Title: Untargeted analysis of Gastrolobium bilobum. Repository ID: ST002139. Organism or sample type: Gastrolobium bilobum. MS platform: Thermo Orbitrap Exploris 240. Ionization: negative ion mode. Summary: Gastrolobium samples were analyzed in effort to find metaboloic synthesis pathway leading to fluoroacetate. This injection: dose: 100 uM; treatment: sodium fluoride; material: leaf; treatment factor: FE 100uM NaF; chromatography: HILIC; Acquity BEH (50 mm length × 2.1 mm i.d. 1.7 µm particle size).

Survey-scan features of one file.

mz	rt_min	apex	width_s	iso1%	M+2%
294.0467	0.51	8.7e4	2	-	-
242.9067	0.51	8.2e4	2	-	-
442.1102	0.51	8.0e4	2	-	-
425.1345	0.51	6.4e4	3	-	-
418.0992	0.51	3.3e5	2	-	-
311.8570	0.51	3.0e5	5	-	-
389.0635	0.51	2.0e5	3	-	-
434.2031	0.51	2.0e5	2	-	-
224.8711	0.51	1.2e5	5	-	-
163.8974	0.51	1.1e5	7	-	-
253.8431	0.51	8.2e4	1	-	-
202.9288	0.51	5.8e4	2	-	-
136.8917	0.51	2.2e5	3	-	-
294.0765	0.51	1.7e5	2	-	-
227.0534	0.51	1.3e5	3	-	-
449.1128	0.51	1.1e5	2	-	-
135.8948	0.51	8.1e4	4	-	-
246.8644	0.51	6.9e4	1	-	-
180.8875	0.51	6.8e4	1	-	-
309.8601	0.52	6.6e5	7	-	-
249.8488	0.52	6.5e5	1	-	-
251.8458	0.52	3.7e5	1	-	-
420.1511	0.52	2.4e5	3	-	-
352.0673	0.52	1.4e5	3	-	-
227.0579	0.52	1.3e5	2	-	-
168.0415	0.52	1.1e5	2	-	-
308.1352	0.52	9.3e4	2	-	-
225.8700	0.52	6.9e4	1	-	-
234.8557	0.52	5.8e4	2	-	-
236.0411	0.52	5.5e4	2	-	-
266.0452	0.52	1.4e5	2	-	-
319.8888	0.52	1.0e5	5	-	-
419.1026	0.52	8.2e4	2	-	-
352.9924	0.52	8.0e4	2	-	-
435.2069	0.52	5.4e4	2	-	-
224.8269	0.52	3.6e5	1	-	-
222.8299	0.52	3.4e5	2	-	-
203.0497	0.52	2.5e5	2	-	-
282.8411	0.52	2.3e5	2	-	-
226.8240	0.52	1.3e5	1	-	-
452.1312	0.52	1.1e5	4	-	-
174.9263	0.52	6.1e4	1	-	-
284.8380	0.52	1.6e5	2	-	-
232.8586	0.52	9.7e4	5	-	-
417.2131	0.52	9.0e4	1	-	-
212.8847	0.53	2.3e5	4	-	-
213.8836	0.53	1.4e5	5	-	-
231.0809	0.53	1.1e5	2	-	-
231.0371	0.53	8.1e4	2	-	-
301.8631	0.53	6.1e4	3	-	-
263.8900	0.53	1.7e5	3	-	-
199.8051	0.53	1.1e5	3	-	-
403.1612	0.53	5.8e4	1	-	-
197.8080	0.53	2.5e5	3	-	-
259.8161	0.53	2.2e5	3	-	-
261.8925	0.53	2.0e5	4	-	-
168.8871	0.53	1.1e5	5	-	-
258.8189	0.53	5.7e4	2	-	-
195.8553	0.53	5.7e4	3	-	-
255.8222	0.53	6.3e5	4	-	-
257.8192	0.53	5.9e5	3	-	-
299.8662	0.53	1.7e5	2	-	-
195.8109	0.53	1.6e5	4	-	-
153.8686	0.53	1.1e5	4	-	-
366.8571	0.53	9.2e4	5	-	-
383.8476	0.53	6.4e4	2	-	-
256.8220	0.53	5.5e4	3	-	-
145.0506	0.54	1.8e5	2	-	-
297.8691	0.54	1.7e5	3	-	-
355.1035	0.54	8.4e4	2	-	-
163.9288	0.54	6.2e4	9	-	-
205.8398	0.54	5.8e4	3	-	-
300.1088	0.54	1.3e5	2	-	-
363.1047	0.54	1.1e5	2	-	-
289.0718	0.54	7.9e4	2	-	-
304.1035	0.54	1.0e5	4	-	-
155.8657	0.54	6.7e4	4	-	-
346.1145	0.54	6.5e4	2	-	-
292.8963	0.54	7.5e4	4	-	-
186.8976	0.54	1.8e5	5	-	-
188.8947	0.54	6.4e4	4	-	-
239.0925	0.55	3.5e5	2	12	-
194.8557	0.55	8.3e4	5	-	-
302.0883	0.55	2.2e5	2	18	-
442.0758	0.55	6.0e4	3	-	-
449.1860	0.55	4.1e5	3	-	-
129.9758	0.56	1.1e5	2	-	-
229.9009	0.56	1.0e5	4	-	-
136.8629	0.56	5.9e4	3	-	-
196.8532	0.56	9.0e4	4	-	-
357.0981	0.57	5.4e5	4	21	-
275.9060	0.57	7.8e4	9	-	-
201.9062	0.57	5.9e4	6	-	-
316.9094	0.57	1.0e5	6	-	-
292.0899	0.57	8.0e4	3	-	-
267.1238	0.57	5.9e4	2	-	-
227.0579	0.58	4.2e5	1	-	-
389.1355	0.58	1.9e5	6	-	-
447.1344	0.58	6.2e4	5	-	-
197.8898	0.58	1.2e5	11	-	-
